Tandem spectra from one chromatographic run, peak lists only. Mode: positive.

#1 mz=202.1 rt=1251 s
55.4 <30%>,
73.6 <18%>,
73.6 <19%>,
83.0 <12%>,
87.4 <13%>,
196.6 <18%>,
196.6 <15%>,
196.7 <58%>,
196.7 <11%>,
196.8 <21%>,
201.7 <6%>,
202.0 <25%>,
202.1 <15%>,
202.1 <100%>,
202.1 <12%>,
202.1 <10%>,
202.2 <5%>,
202.2 <22%>

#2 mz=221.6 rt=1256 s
64.1 <2%>,
67.2 <3%>,
73.6 <15%>,
75.6 <3%>,
83.0 <6%>,
86.8 <2%>,
87.4 <3%>,
87.4 <7%>,
90.1 <3%>,
94.0 <2%>,
134.9 <3%>,
196.6 <9%>,
196.7 <34%>,
196.8 <10%>,
202.0 <15%>,
202.1 <58%>,
202.2 <13%>,
221.6 <100%>

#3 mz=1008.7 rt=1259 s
294.3 <49%>,
332.0 <21%>,
441.3 <9%>,
550.4 <5%>,
554.4 <5%>,
563.2 <7%>,
568.4 <10%>,
667.4 <13%>,
685.4 <100%>,
764.5 <5%>,
780.5 <7%>,
786.7 <9%>,
849.6 <7%>,
858.5 <8%>,
859.6 <5%>,
877.6 <17%>,
895.6 <16%>,
972.6 <8%>

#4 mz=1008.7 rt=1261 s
294.3 <10%>,
332.0 <4%>,
441.3 <11%>,
455.3 <4%>,
536.3 <4%>,
550.4 <5%>,
554.4 <8%>,
568.4 <9%>,
649.5 <5%>,
667.4 <15%>,
685.4 <100%>,
764.5 <5%>,
780.5 <7%>,
849.6 <8%>,
859.6 <5%>,
877.6 <15%>,
895.6 <16%>,
972.6 <7%>

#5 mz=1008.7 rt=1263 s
294.3 <6%>,
437.3 <4%>,
441.3 <10%>,
455.3 <4%>,
550.4 <5%>,
554.4 <9%>,
568.4 <10%>,
649.5 <4%>,
667.4 <14%>,
685.4 <100%>,
686.5 <11%>,
764.5 <5%>,
780.5 <7%>,
849.6 <9%>,
859.6 <6%>,
877.6 <16%>,
895.6 <15%>,
972.6 <6%>

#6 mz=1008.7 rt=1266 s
441.3 <11%>,
550.4 <5%>,
554.4 <8%>,
568.4 <9%>,
649.5 <5%>,
667.4 <15%>,
668.4 <5%>,
685.4 <100%>,
686.5 <30%>,
764.5 <5%>,
780.5 <6%>,
849.6 <7%>,
859.6 <5%>,
877.6 <15%>,
878.6 <6%>,
895.6 <15%>,
896.6 <6%>,
972.6 <6%>

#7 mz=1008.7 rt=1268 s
294.3 <46%>,
332.0 <16%>,
441.3 <10%>,
442.3 <9%>,
555.4 <10%>,
569.4 <11%>,
668.4 <14%>,
669.4 <13%>,
685.4 <38%>,
686.5 <100%>,
687.5 <84%>,
786.7 <9%>,
851.6 <12%>,
878.6 <12%>,
879.6 <20%>,
896.6 <9%>,
897.6 <24%>,
974.6 <10%>

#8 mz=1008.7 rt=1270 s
294.3 <55%>,
332.1 <20%>,
441.3 <11%>,
442.3 <10%>,
555.4 <8%>,
569.4 <10%>,
570.4 <8%>,
668.4 <13%>,
669.4 <14%>,
685.4 <37%>,
686.5 <100%>,
687.5 <91%>,
786.7 <9%>,
851.6 <14%>,
879.6 <25%>,
896.6 <9%>,
897.6 <25%>,
974.6 <11%>

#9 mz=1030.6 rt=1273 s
294.3 <7%>,
294.3 <36%>,
332.1 <12%>,
391.3 <33%>,
463.3 <50%>,
481.3 <20%>,
594.3 <47%>,
643.4 <15%>,
707.4 <85%>,
708.4 <8%>,
714.5 <49%>,
786.5 <100%>,
787.5 <10%>,
804.5 <28%>,
887.6 <8%>,
917.6 <69%>,
958.7 <35%>,
1002.6 <12%>

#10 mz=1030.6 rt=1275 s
294.3 <39%>,
294.3 <7%>,
332.1 <15%>,
463.3 <45%>,
481.3 <20%>,
594.3 <41%>,
643.4 <13%>,
688.5 <8%>,
707.4 <85%>,
714.5 <51%>,
786.5 <100%>,
787.5 <10%>,
804.5 <27%>,
887.6 <9%>,
899.5 <7%>,
917.6 <68%>,
958.7 <36%>,
1002.6 <15%>

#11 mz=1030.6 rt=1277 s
294.3 <84%>,
332.0 <33%>,
391.3 <33%>,
463.2 <50%>,
481.3 <27%>,
594.3 <46%>,
595.3 <23%>,
707.4 <88%>,
708.4 <50%>,
714.5 <48%>,
715.5 <34%>,
786.5 <100%>,
787.5 <87%>,
804.5 <23%>,
917.6 <56%>,
918.6 <61%>,
958.7 <31%>,
959.7 <32%>

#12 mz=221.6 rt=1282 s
54.0 <3%>,
73.6 <16%>,
83.0 <6%>,
85.8 <3%>,
87.4 <5%>,
87.4 <7%>,
87.4 <4%>,
93.5 <3%>,
183.9 <3%>,
196.6 <11%>,
196.6 <6%>,
196.7 <32%>,
196.7 <7%>,
196.8 <11%>,
202.0 <14%>,
202.1 <54%>,
202.2 <12%>,
221.6 <100%>

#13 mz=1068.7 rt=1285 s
294.3 <13%>,
294.3 <100%>,
294.4 <13%>,
312.1 <6%>,
332.0 <38%>,
360.5 <7%>,
360.7 <6%>,
363.9 <7%>,
561.6 <6%>,
563.2 <14%>,
563.6 <7%>,
699.5 <8%>,
786.8 <15%>,
858.5 <12%>,
923.6 <6%>,
977.1 <6%>,
1000.8 <9%>,
1032.6 <9%>

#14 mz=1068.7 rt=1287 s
294.3 <100%>,
332.1 <41%>,
360.0 <7%>,
376.0 <6%>,
561.3 <8%>,
561.7 <7%>,
563.2 <13%>,
563.6 <8%>,
602.3 <5%>,
685.4 <5%>,
699.5 <9%>,
786.7 <12%>,
839.3 <6%>,
858.1 <7%>,
858.6 <8%>,
890.0 <8%>,
890.2 <7%>,
1000.8 <7%>

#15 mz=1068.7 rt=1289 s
294.3 <19%>,
294.3 <100%>,
294.3 <34%>,
294.4 <9%>,
312.1 <7%>,
332.0 <40%>,
360.3 <8%>,
360.6 <9%>,
363.9 <8%>,
561.3 <9%>,
563.2 <14%>,
563.6 <8%>,
780.9 <8%>,
786.7 <19%>,
786.9 <7%>,
858.4 <14%>,
890.2 <8%>,
998.0 <7%>

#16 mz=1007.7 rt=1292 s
294.3 <100%>,
312.1 <10%>,
332.0 <39%>,
360.6 <7%>,
363.9 <7%>,
554.3 <7%>,
562.4 <8%>,
562.8 <8%>,
563.2 <9%>,
567.4 <11%>,
666.5 <12%>,
667.4 <19%>,
685.4 <63%>,
786.7 <18%>,
848.6 <8%>,
877.6 <9%>,
894.6 <16%>,
972.6 <12%>

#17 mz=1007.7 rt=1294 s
294.3 <100%>,
294.3 <14%>,
332.0 <37%>,
363.9 <8%>,
441.3 <10%>,
562.4 <9%>,
563.2 <12%>,
567.4 <12%>,
667.4 <23%>,
685.4 <96%>,
786.7 <14%>,
858.4 <10%>,
859.6 <11%>,
876.6 <9%>,
877.6 <9%>,
894.6 <17%>,
972.6 <18%>,
1000.8 <7%>

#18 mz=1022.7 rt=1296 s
294.2 <10%>,
294.3 <100%>,
312.1 <9%>,
332.0 <39%>,
360.4 <12%>,
360.6 <8%>,
363.9 <8%>,
561.3 <9%>,
562.4 <9%>,
562.8 <9%>,
563.2 <17%>,
681.5 <9%>,
699.5 <66%>,
786.7 <16%>,
809.2 <10%>,
858.5 <14%>,
891.6 <10%>,
909.6 <16%>

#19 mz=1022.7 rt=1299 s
294.3 <10%>,
294.3 <99%>,
294.3 <7%>,
312.1 <9%>,
332.0 <36%>,
360.6 <8%>,
561.6 <9%>,
562.4 <7%>,
562.8 <9%>,
563.2 <10%>,
681.5 <12%>,
699.5 <100%>,
786.7 <16%>,
858.5 <13%>,
891.6 <17%>,
909.6 <12%>,
1000.8 <9%>,
1001.7 <8%>

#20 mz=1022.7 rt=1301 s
294.3 <100%>,
312.1 <9%>,
332.0 <40%>,
360.0 <7%>,
360.4 <8%>,
360.6 <10%>,
363.9 <11%>,
561.3 <9%>,
563.2 <13%>,
563.6 <8%>,
699.5 <21%>,
700.5 <33%>,
786.7 <15%>,
858.5 <15%>,
889.9 <8%>,
901.5 <6%>,
1000.8 <8%>,
1001.7 <9%>

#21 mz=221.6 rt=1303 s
73.6 <12%>,
74.0 <2%>,
83.0 <7%>,
87.4 <5%>,
87.4 <6%>,
90.1 <3%>,
154.9 <2%>,
182.0 <3%>,
183.9 <4%>,
196.6 <10%>,
196.7 <33%>,
196.8 <9%>,
201.9 <4%>,
202.0 <16%>,
202.1 <57%>,
202.2 <16%>,
217.1 <2%>,
221.6 <100%>

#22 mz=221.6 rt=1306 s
52.5 <3%>,
65.0 <2%>,
73.6 <12%>,
77.9 <3%>,
83.0 <5%>,
85.2 <3%>,
87.4 <8%>,
140.8 <3%>,
147.7 <3%>,
194.2 <2%>,
196.7 <34%>,
196.8 <10%>,
202.1 <56%>,
202.2 <15%>,
221.6 <100%>

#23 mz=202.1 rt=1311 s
55.4 <30%>,
73.6 <14%>,
73.6 <19%>,
83.0 <10%>,
87.4 <13%>,
90.1 <5%>,
123.2 <5%>,
183.9 <6%>,
196.6 <18%>,
196.6 <12%>,
196.7 <52%>,
196.7 <7%>,
196.7 <10%>,
196.8 <18%>,
196.8 <5%>,
202.0 <21%>,
202.1 <100%>,
202.2 <21%>

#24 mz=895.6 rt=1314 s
294.2 <9%>,
294.3 <28%>,
294.3 <100%>,
294.4 <35%>,
312.1 <10%>,
332.0 <44%>,
363.9 <12%>,
562.4 <8%>,
563.2 <14%>,
595.3 <9%>,
639.4 <44%>,
640.4 <8%>,
750.1 <7%>,
786.7 <17%>,
805.9 <8%>,
837.4 <7%>,
858.4 <15%>,
890.0 <8%>

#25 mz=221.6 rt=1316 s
52.1 <2%>,
54.0 <2%>,
60.0 <2%>,
73.6 <15%>,
83.0 <7%>,
87.4 <6%>,
139.1 <2%>,
139.8 <3%>,
170.7 <3%>,
183.9 <3%>,
192.4 <3%>,
196.7 <33%>,
196.8 <11%>,
201.8 <3%>,
202.1 <55%>,
202.2 <15%>,
221.6 <100%>

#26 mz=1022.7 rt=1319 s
294.3 <17%>,
332.1 <7%>,
441.3 <12%>,
469.3 <6%>,
554.4 <10%>,
564.4 <5%>,
582.4 <13%>,
667.4 <15%>,
681.5 <9%>,
685.4 <100%>,
686.5 <23%>,
778.5 <5%>,
794.6 <9%>,
863.6 <8%>,
891.6 <20%>,
892.6 <7%>,
909.6 <16%>,
986.6 <5%>

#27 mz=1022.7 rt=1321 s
294.3 <39%>,
332.0 <15%>,
441.3 <12%>,
442.3 <10%>,
555.4 <10%>,
582.4 <10%>,
583.4 <18%>,
668.4 <18%>,
669.4 <12%>,
685.4 <37%>,
686.5 <100%>,
687.5 <79%>,
796.6 <12%>,
865.6 <14%>,
892.6 <16%>,
893.6 <26%>,
910.6 <13%>,
911.6 <25%>

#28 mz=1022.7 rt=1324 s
294.3 <39%>,
332.0 <18%>,
441.3 <13%>,
555.4 <16%>,
582.4 <12%>,
583.4 <24%>,
668.4 <18%>,
669.4 <12%>,
685.4 <46%>,
686.5 <100%>,
687.5 <65%>,
796.6 <13%>,
865.6 <15%>,
892.6 <19%>,
893.6 <29%>,
910.6 <18%>,
911.6 <24%>,
988.7 <11%>

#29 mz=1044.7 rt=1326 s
294.2 <7%>,
294.3 <39%>,
332.1 <17%>,
391.3 <31%>,
463.3 <44%>,
481.3 <20%>,
594.3 <37%>,
657.5 <13%>,
707.4 <84%>,
728.5 <50%>,
782.5 <8%>,
800.5 <100%>,
801.5 <12%>,
818.5 <31%>,
901.6 <7%>,
931.6 <68%>,
972.7 <37%>,
1016.7 <16%>

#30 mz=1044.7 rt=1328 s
294.3 <10%>,
294.3 <33%>,
332.0 <13%>,
463.3 <45%>,
481.3 <20%>,
594.3 <39%>,
657.5 <11%>,
707.4 <76%>,
708.4 <7%>,
728.5 <49%>,
800.5 <100%>,
801.5 <8%>,
818.5 <24%>,
901.6 <7%>,
913.6 <6%>,
931.6 <65%>,
972.7 <34%>,
1016.7 <15%>

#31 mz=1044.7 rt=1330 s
294.3 <45%>,
332.0 <18%>,
391.3 <31%>,
463.3 <52%>,
481.3 <23%>,
594.3 <42%>,
595.3 <15%>,
707.4 <86%>,
708.4 <40%>,
728.5 <45%>,
729.5 <27%>,
800.5 <100%>,
801.5 <57%>,
818.5 <21%>,
931.6 <62%>,
932.6 <46%>,
972.7 <32%>,
973.7 <22%>

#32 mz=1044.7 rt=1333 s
294.3 <47%>,
391.3 <34%>,
463.3 <52%>,
481.3 <20%>,
594.3 <42%>,
595.3 <19%>,
707.4 <83%>,
708.4 <39%>,
728.5 <46%>,
729.5 <33%>,
800.5 <100%>,
801.5 <69%>,
818.5 <24%>,
819.5 <19%>,
931.6 <61%>,
932.6 <48%>,
972.7 <28%>,
973.7 <27%>

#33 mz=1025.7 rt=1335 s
294.3 <35%>,
294.3 <100%>,
294.4 <15%>,
312.1 <9%>,
332.0 <39%>,
442.3 <10%>,
562.4 <9%>,
563.2 <11%>,
669.4 <11%>,
670.4 <12%>,
686.5 <31%>,
687.5 <68%>,
688.5 <51%>,
786.7 <20%>,
858.2 <14%>,
894.6 <15%>,
911.6 <11%>,
912.6 <22%>

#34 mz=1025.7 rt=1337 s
294.3 <100%>,
312.1 <7%>,
332.0 <34%>,
563.2 <11%>,
583.4 <7%>,
669.4 <10%>,
670.4 <8%>,
685.4 <12%>,
686.4 <37%>,
687.5 <54%>,
688.5 <39%>,
786.7 <17%>,
858.5 <16%>,
889.3 <10%>,
894.6 <18%>,
911.6 <8%>,
912.6 <10%>,
979.7 <7%>

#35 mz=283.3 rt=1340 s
73.6 <14%>,
80.0 <2%>,
83.0 <6%>,
87.4 <6%>,
95.1 <4%>,
107.5 <3%>,
111.9 <2%>,
183.9 <4%>,
196.6 <10%>,
196.7 <34%>,
196.8 <12%>,
202.1 <55%>,
221.6 <100%>,
224.9 <2%>,
253.7 <3%>,
283.3 <6%>

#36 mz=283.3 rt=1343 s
73.6 <3%>,
73.6 <14%>,
83.0 <5%>,
87.4 <7%>,
87.4 <4%>,
95.1 <3%>,
116.6 <3%>,
196.6 <9%>,
196.6 <7%>,
196.7 <33%>,
196.7 <4%>,
196.8 <9%>,
202.0 <15%>,
202.1 <55%>,
202.1 <3%>,
202.2 <14%>,
221.6 <100%>,
283.3 <9%>

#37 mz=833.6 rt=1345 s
221.6 <3%>,
221.6 <100%>,
221.7 <3%>,
294.2 <4%>,
294.3 <48%>,
294.4 <4%>,
332.1 <17%>,
360.4 <3%>,
364.9 <3%>,
486.2 <4%>,
507.3 <5%>,
551.3 <39%>,
552.3 <8%>,
561.3 <3%>,
561.7 <3%>,
562.4 <5%>,
563.2 <6%>,
786.7 <9%>

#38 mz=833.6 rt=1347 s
221.6 <4%>,
221.6 <5%>,
221.6 <100%>,
230.2 <3%>,
294.3 <47%>,
294.3 <10%>,
312.1 <3%>,
332.0 <19%>,
507.3 <4%>,
551.3 <46%>,
552.3 <10%>,
562.8 <5%>,
563.2 <4%>,
623.3 <4%>,
743.2 <3%>,
786.7 <7%>,
806.4 <2%>,
809.1 <5%>

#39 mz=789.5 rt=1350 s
221.6 <100%>,
294.3 <49%>,
294.3 <5%>,
312.1 <4%>,
332.0 <18%>,
360.0 <3%>,
360.6 <3%>,
363.9 <4%>,
420.5 <4%>,
463.2 <7%>,
507.3 <52%>,
508.3 <10%>,
561.7 <3%>,
562.4 <3%>,
563.2 <5%>,
579.3 <5%>,
786.7 <5%>,
789.5 <4%>

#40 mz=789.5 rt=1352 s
221.6 <100%>,
294.3 <49%>,
294.3 <3%>,
294.4 <3%>,
332.0 <19%>,
341.7 <3%>,
360.5 <4%>,
463.2 <6%>,
507.3 <51%>,
508.3 <11%>,
562.4 <4%>,
562.8 <4%>,
563.2 <6%>,
579.3 <4%>,
593.3 <4%>,
701.5 <3%>,
786.7 <8%>,
789.5 <4%>

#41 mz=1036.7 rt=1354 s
294.3 <37%>,
332.0 <13%>,
455.3 <12%>,
563.2 <5%>,
568.4 <8%>,
582.4 <9%>,
677.5 <5%>,
681.5 <17%>,
695.5 <11%>,
699.5 <100%>,
786.7 <6%>,
792.5 <6%>,
808.6 <7%>,
858.5 <5%>,
877.6 <9%>,
905.6 <17%>,
923.6 <20%>,
1000.7 <7%>

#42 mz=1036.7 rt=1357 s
294.3 <37%>,
332.0 <15%>,
455.3 <13%>,
564.4 <4%>,
568.4 <7%>,
582.4 <9%>,
677.5 <6%>,
681.5 <14%>,
695.5 <9%>,
699.5 <100%>,
786.7 <7%>,
792.5 <6%>,
808.6 <6%>,
858.4 <5%>,
877.6 <8%>,
887.6 <6%>,
905.6 <16%>,
923.6 <15%>

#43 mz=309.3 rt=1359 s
83.0 <6%>,
87.4 <6%>,
87.4 <4%>,
95.1 <6%>,
109.1 <4%>,
196.6 <11%>,
196.6 <8%>,
196.7 <33%>,
196.7 <6%>,
196.8 <10%>,
202.0 <14%>,
202.1 <56%>,
202.2 <17%>,
221.6 <4%>,
221.6 <100%>,
221.7 <4%>,
294.3 <46%>,
294.3 <11%>

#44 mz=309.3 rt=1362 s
83.0 <6%>,
87.4 <4%>,
87.4 <6%>,
109.1 <4%>,
183.9 <4%>,
183.9 <4%>,
196.6 <10%>,
196.6 <7%>,
196.7 <33%>,
196.7 <5%>,
196.8 <10%>,
202.0 <15%>,
202.1 <56%>,
202.2 <16%>,
221.6 <100%>,
294.2 <6%>,
294.2 <46%>,
294.3 <9%>

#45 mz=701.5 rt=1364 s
196.6 <11%>,
196.6 <9%>,
196.7 <33%>,
196.7 <4%>,
196.8 <10%>,
202.0 <14%>,
202.1 <5%>,
202.1 <56%>,
202.1 <5%>,
202.2 <14%>,
221.6 <100%>,
294.3 <41%>,
294.3 <15%>,
332.1 <19%>,
419.2 <37%>,
420.2 <5%>,
562.4 <5%>,
563.6 <4%>

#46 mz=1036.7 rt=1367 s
294.3 <17%>,
294.3 <9%>,
332.0 <8%>,
441.3 <11%>,
465.3 <7%>,
554.4 <10%>,
596.4 <11%>,
667.4 <15%>,
685.4 <100%>,
686.5 <31%>,
695.5 <9%>,
699.5 <10%>,
808.6 <8%>,
877.6 <9%>,
905.6 <17%>,
906.6 <10%>,
923.6 <14%>,
924.6 <8%>

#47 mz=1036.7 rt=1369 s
441.3 <11%>,
554.4 <9%>,
596.4 <10%>,
667.4 <17%>,
668.4 <6%>,
677.5 <5%>,
685.4 <100%>,
686.5 <32%>,
695.5 <9%>,
792.5 <5%>,
808.6 <7%>,
877.6 <7%>,
887.6 <5%>,
905.6 <14%>,
906.6 <6%>,
923.6 <15%>,
924.6 <7%>,
1000.7 <6%>

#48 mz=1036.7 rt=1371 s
294.3 <15%>,
294.3 <32%>,
332.0 <15%>,
441.3 <12%>,
442.3 <11%>,
484.3 <13%>,
596.4 <16%>,
597.4 <27%>,
668.4 <15%>,
685.4 <50%>,
686.5 <100%>,
687.5 <38%>,
809.6 <14%>,
878.6 <12%>,
906.6 <28%>,
907.6 <16%>,
924.6 <24%>,
925.6 <15%>

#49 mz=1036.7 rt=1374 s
294.3 <45%>,
332.0 <18%>,
441.3 <14%>,
442.3 <12%>,
596.4 <12%>,
597.4 <23%>,
668.4 <13%>,
685.4 <40%>,
686.5 <100%>,
687.5 <77%>,
809.6 <12%>,
810.6 <12%>,
879.6 <15%>,
906.6 <16%>,
907.6 <33%>,
924.6 <11%>,
925.6 <23%>,
1002.7 <12%>

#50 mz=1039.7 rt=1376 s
294.3 <83%>,
332.0 <41%>,
360.4 <12%>,
363.9 <11%>,
563.2 <15%>,
598.4 <11%>,
669.4 <15%>,
685.4 <20%>,
686.5 <70%>,
687.5 <100%>,
688.5 <59%>,
786.7 <17%>,
880.6 <13%>,
907.6 <15%>,
908.6 <23%>,
925.6 <12%>,
926.6 <24%>,
1003.7 <15%>

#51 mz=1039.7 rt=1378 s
294.3 <100%>,
294.4 <13%>,
332.0 <39%>,
441.3 <10%>,
563.2 <11%>,
598.4 <13%>,
669.5 <12%>,
686.4 <58%>,
687.5 <93%>,
688.5 <65%>,
697.5 <10%>,
786.7 <16%>,
811.6 <11%>,
858.6 <14%>,
880.6 <10%>,
908.6 <22%>,
926.6 <23%>,
1003.7 <13%>

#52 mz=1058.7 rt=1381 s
294.3 <12%>,
294.3 <83%>,
294.4 <12%>,
332.0 <33%>,
391.3 <22%>,
463.2 <34%>,
481.3 <18%>,
563.2 <10%>,
594.3 <33%>,
707.4 <74%>,
742.5 <44%>,
786.7 <16%>,
814.5 <100%>,
832.5 <31%>,
858.5 <13%>,
945.6 <65%>,
986.7 <29%>,
1030.7 <12%>

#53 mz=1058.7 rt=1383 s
294.3 <14%>,
294.3 <66%>,
294.4 <11%>,
332.0 <24%>,
391.3 <30%>,
463.3 <43%>,
481.3 <19%>,
594.3 <37%>,
671.5 <11%>,
707.4 <72%>,
742.5 <48%>,
786.7 <11%>,
814.5 <100%>,
832.5 <27%>,
945.6 <60%>,
946.6 <9%>,
986.7 <32%>,
1030.7 <13%>

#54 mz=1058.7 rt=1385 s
294.3 <82%>,
332.0 <33%>,
391.3 <32%>,
463.3 <54%>,
481.3 <31%>,
594.3 <42%>,
707.4 <94%>,
708.4 <43%>,
742.5 <46%>,
743.5 <32%>,
814.5 <100%>,
815.5 <72%>,
832.5 <26%>,
833.5 <21%>,
945.6 <57%>,
946.6 <48%>,
986.7 <35%>,
987.7 <27%>

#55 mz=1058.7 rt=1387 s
294.3 <66%>,
332.0 <25%>,
463.3 <47%>,
481.3 <17%>,
594.3 <46%>,
595.3 <16%>,
707.4 <83%>,
708.4 <34%>,
742.5 <44%>,
743.5 <29%>,
814.5 <100%>,
815.5 <65%>,
832.5 <25%>,
833.5 <17%>,
945.6 <62%>,
946.6 <48%>,
986.7 <25%>,
987.7 <23%>

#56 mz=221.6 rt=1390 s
67.9 <3%>,
73.6 <5%>,
73.6 <13%>,
83.0 <5%>,
87.4 <7%>,
98.1 <2%>,
101.0 <3%>,
126.0 <2%>,
176.8 <2%>,
183.9 <4%>,
196.6 <11%>,
196.7 <34%>,
196.8 <10%>,
202.0 <17%>,
202.1 <56%>,
202.2 <14%>,
221.3 <2%>,
221.6 <100%>

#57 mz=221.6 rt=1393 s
70.0 <2%>,
73.6 <10%>,
77.0 <3%>,
83.0 <6%>,
87.4 <6%>,
87.4 <4%>,
90.1 <3%>,
109.9 <2%>,
123.9 <2%>,
164.2 <2%>,
196.6 <11%>,
196.7 <34%>,
196.8 <12%>,
202.0 <13%>,
202.1 <51%>,
218.1 <2%>,
221.6 <100%>

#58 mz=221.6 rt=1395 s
73.6 <3%>,
73.6 <18%>,
83.0 <4%>,
87.4 <6%>,
87.4 <3%>,
103.6 <3%>,
107.4 <3%>,
183.9 <3%>,
196.6 <12%>,
196.6 <6%>,
196.7 <33%>,
196.7 <9%>,
196.8 <10%>,
196.8 <3%>,
202.0 <16%>,
202.1 <56%>,
202.2 <15%>,
221.6 <100%>

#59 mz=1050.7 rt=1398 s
294.3 <67%>,
332.0 <26%>,
455.3 <14%>,
563.2 <8%>,
568.4 <6%>,
578.4 <7%>,
596.4 <11%>,
681.5 <15%>,
699.5 <100%>,
709.5 <7%>,
786.7 <11%>,
809.2 <7%>,
822.6 <9%>,
858.5 <13%>,
891.6 <6%>,
901.6 <9%>,
919.6 <15%>,
937.6 <15%>

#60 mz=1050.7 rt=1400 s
294.4 <27%>,
332.0 <11%>,
455.3 <13%>,
483.3 <4%>,
568.4 <9%>,
596.4 <10%>,
681.5 <17%>,
691.5 <4%>,
699.5 <100%>,
709.5 <10%>,
806.5 <8%>,
822.6 <7%>,
858.4 <5%>,
891.6 <7%>,
901.6 <4%>,
919.6 <15%>,
937.6 <17%>,
1014.7 <4%>

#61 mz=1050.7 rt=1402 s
294.3 <24%>,
294.3 <9%>,
332.0 <11%>,
455.3 <15%>,
483.3 <7%>,
568.4 <11%>,
596.4 <14%>,
681.5 <19%>,
699.5 <100%>,
700.5 <28%>,
709.5 <9%>,
806.5 <9%>,
822.6 <9%>,
891.6 <8%>,
919.6 <18%>,
920.6 <8%>,
937.6 <19%>,
938.6 <8%>

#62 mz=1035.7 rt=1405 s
294.3 <32%>,
332.0 <12%>,
441.3 <13%>,
482.4 <9%>,
554.4 <8%>,
595.4 <13%>,
667.4 <24%>,
685.4 <100%>,
694.5 <11%>,
791.5 <6%>,
807.6 <9%>,
859.6 <6%>,
876.6 <9%>,
887.6 <9%>,
904.6 <11%>,
905.6 <10%>,
922.6 <20%>,
1000.7 <21%>

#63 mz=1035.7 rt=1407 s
294.3 <21%>,
332.1 <8%>,
441.3 <9%>,
482.4 <8%>,
554.4 <8%>,
595.4 <15%>,
659.5 <7%>,
667.4 <24%>,
685.4 <100%>,
694.5 <12%>,
807.6 <8%>,
859.6 <7%>,
876.6 <7%>,
887.6 <8%>,
904.6 <10%>,
905.6 <10%>,
922.6 <23%>,
1000.7 <19%>

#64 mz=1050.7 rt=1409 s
294.3 <19%>,
294.3 <100%>,
332.1 <37%>,
455.3 <15%>,
563.2 <14%>,
568.4 <11%>,
681.5 <15%>,
682.5 <22%>,
699.5 <96%>,
700.5 <99%>,
786.7 <16%>,
809.0 <10%>,
823.6 <10%>,
902.6 <8%>,
919.6 <14%>,
920.6 <27%>,
937.6 <10%>,
938.6 <27%>

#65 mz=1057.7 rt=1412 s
294.3 <59%>,
332.0 <22%>,
563.2 <8%>,
594.3 <8%>,
670.5 <23%>,
707.4 <18%>,
715.5 <12%>,
741.5 <78%>,
742.5 <12%>,
796.5 <10%>,
813.5 <100%>,
814.5 <31%>,
831.5 <37%>,
858.5 <8%>,
927.6 <9%>,
944.6 <80%>,
945.6 <23%>,
985.7 <25%>

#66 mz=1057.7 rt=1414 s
294.3 <61%>,
332.0 <24%>,
463.3 <9%>,
563.2 <8%>,
594.3 <10%>,
670.5 <19%>,
707.4 <22%>,
715.5 <9%>,
741.5 <84%>,
742.5 <18%>,
786.7 <10%>,
796.5 <10%>,
813.5 <100%>,
814.5 <33%>,
831.5 <31%>,
944.6 <73%>,
945.6 <25%>,
985.7 <24%>

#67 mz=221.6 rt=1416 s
56.9 <2%>,
62.0 <2%>,
73.6 <11%>,
82.0 <2%>,
83.0 <6%>,
87.4 <5%>,
94.2 <3%>,
120.2 <3%>,
140.8 <3%>,
147.8 <2%>,
182.8 <3%>,
183.9 <3%>,
196.6 <9%>,
196.7 <33%>,
196.8 <10%>,
202.0 <14%>,
202.1 <54%>,
221.6 <100%>

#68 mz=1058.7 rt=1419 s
294.3 <100%>,
332.0 <45%>,
463.2 <16%>,
464.3 <17%>,
563.2 <18%>,
595.3 <20%>,
707.4 <22%>,
708.4 <41%>,
709.4 <16%>,
743.5 <30%>,
814.5 <16%>,
815.5 <58%>,
816.5 <33%>,
833.5 <17%>,
946.6 <44%>,
947.6 <35%>,
987.7 <24%>,
988.7 <19%>

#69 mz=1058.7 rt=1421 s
294.3 <100%>,
294.4 <16%>,
332.0 <37%>,
464.3 <17%>,
595.3 <16%>,
707.4 <19%>,
708.4 <34%>,
743.5 <32%>,
786.7 <19%>,
814.5 <19%>,
815.5 <62%>,
816.5 <29%>,
833.5 <27%>,
858.6 <17%>,
946.6 <48%>,
947.6 <30%>,
987.7 <22%>,
988.7 <22%>

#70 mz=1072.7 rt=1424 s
294.2 <21%>,
294.3 <100%>,
332.0 <37%>,
495.3 <18%>,
563.2 <12%>,
594.3 <10%>,
608.4 <49%>,
707.4 <17%>,
721.4 <74%>,
756.5 <14%>,
786.7 <16%>,
828.5 <37%>,
846.5 <29%>,
858.5 <13%>,
959.6 <82%>,
960.6 <13%>,
1000.7 <14%>,
1044.7 <15%>

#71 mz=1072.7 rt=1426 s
294.3 <99%>,
332.0 <38%>,
463.3 <36%>,
481.3 <17%>,
495.3 <20%>,
594.3 <26%>,
608.4 <41%>,
707.4 <48%>,
721.4 <49%>,
756.5 <28%>,
786.7 <17%>,
828.5 <90%>,
846.5 <44%>,
858.5 <16%>,
959.6 <100%>,
960.6 <19%>,
1000.7 <25%>,
1044.7 <17%>

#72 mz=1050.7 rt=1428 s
294.3 <100%>,
332.0 <37%>,
360.6 <9%>,
363.9 <9%>,
563.2 <11%>,
668.4 <16%>,
669.4 <10%>,
685.4 <40%>,
686.5 <78%>,
687.5 <51%>,
699.5 <12%>,
700.5 <23%>,
701.5 <14%>,
786.7 <16%>,
920.6 <14%>,
921.6 <20%>,
938.6 <17%>,
939.6 <20%>

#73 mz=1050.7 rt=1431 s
294.3 <100%>,
332.0 <41%>,
360.6 <10%>,
441.3 <10%>,
611.5 <11%>,
668.4 <15%>,
685.4 <49%>,
686.5 <93%>,
687.5 <40%>,
700.5 <24%>,
701.5 <12%>,
786.7 <13%>,
823.6 <11%>,
858.4 <14%>,
920.6 <23%>,
921.6 <16%>,
938.6 <21%>,
939.6 <14%>

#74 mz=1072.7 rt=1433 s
294.3 <75%>,
332.0 <31%>,
391.3 <22%>,
463.3 <39%>,
594.3 <31%>,
707.4 <57%>,
708.4 <27%>,
721.4 <27%>,
756.5 <51%>,
757.5 <33%>,
828.5 <100%>,
829.5 <63%>,
846.5 <23%>,
847.5 <26%>,
959.6 <70%>,
960.6 <57%>,
1000.7 <23%>,
1001.7 <21%>

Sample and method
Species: Actinomycetes
Study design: Actinomycete strains were extracted with different solvents and profiled by LC-MS/MS to mine peptides and other novel compounds. The design compares extracts of several strains and extraction fractions.
Dataset: T ISH SEVEN STRAIN MODELLING
